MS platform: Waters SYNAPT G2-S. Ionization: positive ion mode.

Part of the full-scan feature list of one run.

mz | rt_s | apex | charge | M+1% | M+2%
265.254 | 7 | 5.6e2 | - | - | -
205.104 | 8 | 3.2e2 | - | - | -
167.091 | 9 | 6.0e2 | - | - | -
186.007 | 10 | 3.3e2 | - | - | -
167.129 | 13 | 1.4e3 | - | - | -
110.083 | 13 | 5.5e2 | - | - | -
706.581 | 13 | 5.0e2 | - | - | -
96.056 | 13 | 4.6e2 | - | - | -
683.600 | 13 | 3.5e2 | - | - | -
495.439 | 14 | 3.9e2 | - | - | -
164.102 | 15 | 4.2e2 | - | - | -
193.128 | 15 | 4.1e2 | - | - | -
173.081 | 16 | 4.9e2 | - | - | -
181.144 | 17 | 1.1e3 | - | - | -
83.061 | 17 | 5.6e2 | - | - | -
96.938 | 17 | 5.2e2 | - | - | -
209.981 | 18 | 1.3e3 | - | - | -
104.009 | 19 | 7.1e3 | - | - | -
106.004 | 19 | 5.4e3 | - | - | -
168.954 | 19 | 1.5e3 | - | - | -
158.096 | 20 | 5.5e3 | - | - | -
229.141 | 20 | 5.2e3 | - | - | -
307.096 | 20 | 4.9e3 | - | - | -
147.031 | 20 | 3.7e3 | - | - | -
399.122 | 20 | 2.9e3 | - | - | -
445.264 | 20 | 2.8e3 | - | - | -
506.314 | 20 | 2.5e3 | - | - | -
219.047 | 20 | 2.0e3 | - | - | -
145.035 | 20 | 1.8e3 | - | - | -
383.127 | 20 | 1.4e3 | - | - | -
427.116 | 20 | 1.4e3 | - | - | -
229.893 | 20 | 1.3e3 | - | - | -
570.419 | 22 | 1.9e4 | 1 | 42 | -
482.368 | 22 | 8.7e3 | 1 | 37 | -
230.889 | 22 | 7.3e3 | - | - | -
133.086 | 22 | 7.2e3 | - | - | -
928.690 | 22 | 6.1e3 | 1 | 59 | -
594.368 | 22 | 5.4e3 | 1 | 41 | -
177.112 | 22 | 5.3e3 | - | - | -
638.394 | 22 | 4.9e3 | 1 | 46 | -
473.263 | 22 | 4.9e3 | - | - | -
576.481 | 22 | 4.3e3 | 1 | 30 | -
726.445 | 22 | 4.1e3 | 1 | 43 | -
440.357 | 22 | 3.7e3 | - | - | -
489.289 | 22 | 3.6e3 | - | - | -
246.862 | 22 | 3.5e3 | - | - | -
550.341 | 22 | 3.3e3 | - | - | -
460.269 | 22 | 3.1e3 | - | - | -
577.342 | 22 | 2.8e3 | 1 | 55 | -
533.316 | 22 | 2.4e3 | - | - | -
721.503 | 22 | 2.4e3 | - | - | -
637.465 | 22 | 2.3e3 | - | - | -
283.174 | 22 | 2.3e3 | - | - | -
186.900 | 22 | 2.2e3 | - | - | -
511.325 | 22 | 2.2e3 | - | - | -
192.940 | 22 | 2.2e3 | - | - | -
194.935 | 22 | 2.1e3 | - | - | -
156.889 | 22 | 2.0e3 | - | - | -
551.345 | 22 | 2.0e3 | - | - | -
678.476 | 22 | 1.9e3 | - | - | -
430.388 | 22 | 1.9e3 | - | - | -
399.239 | 22 | 1.9e3 | - | - | -
546.398 | 22 | 1.8e3 | - | - | -
418.799 | 22 | 1.8e3 | - | - | -
262.862 | 22 | 1.8e3 | - | - | -
784.488 | 22 | 1.8e3 | - | - | -
438.342 | 22 | 1.7e3 | - | - | -
880.620 | 22 | 1.7e3 | - | - | -
681.493 | 22 | 1.6e3 | - | - | -
876.624 | 22 | 1.6e3 | - | - | -
421.315 | 22 | 1.6e3 | - | - | -
471.339 | 22 | 1.5e3 | - | - | -
105.070 | 22 | 1.5e3 | - | - | -
724.554 | 22 | 1.4e3 | - | - | -
480.800 | 22 | 1.4e3 | - | - | -
539.875 | 22 | 1.4e3 | - | - | -
533.339 | 22 | 1.3e3 | - | - | -
561.887 | 22 | 1.2e3 | - | - | -
100.957 | 22 | 1.2e3 | - | - | -
422.293 | 22 | 1.2e3 | - | - | -
502.372 | 22 | 1.0e3 | - | - | -
253.133 | 23 | 2.7e5 | 1 | 18 | 2
313.154 | 23 | 2.7e5 | 1 | 19 | 3
335.136 | 23 | 9.3e4 | 1 | 19 | 3
228.268 | 23 | 5.5e4 | 1 | 15 | -
752.586 | 23 | 4.2e4 | 1 | 46 | 12
708.560 | 23 | 4.1e4 | 1 | 44 | 11
256.299 | 23 | 3.3e4 | 1 | 19 | -
453.166 | 23 | 3.2e4 | 1 | 27 | 12
664.534 | 23 | 3.0e4 | 1 | 41 | 11
796.612 | 23 | 3.0e4 | 1 | 47 | 14
269.099 | 23 | 2.0e4 | 1 | 21 | -
288.289 | 23 | 2.0e4 | 1 | 19 | -
840.638 | 23 | 2.0e4 | 1 | 49 | 16
415.210 | 23 | 1.9e4 | 1 | 27 | -
351.110 | 23 | 1.9e4 | 1 | 19 | 11
660.487 | 23 | 1.7e4 | 1 | 37 | 13
616.461 | 23 | 1.7e4 | 1 | 37 | -
526.393 | 23 | 1.6e4 | 1 | 38 | -
572.434 | 23 | 1.5e4 | 1 | 30 | 12
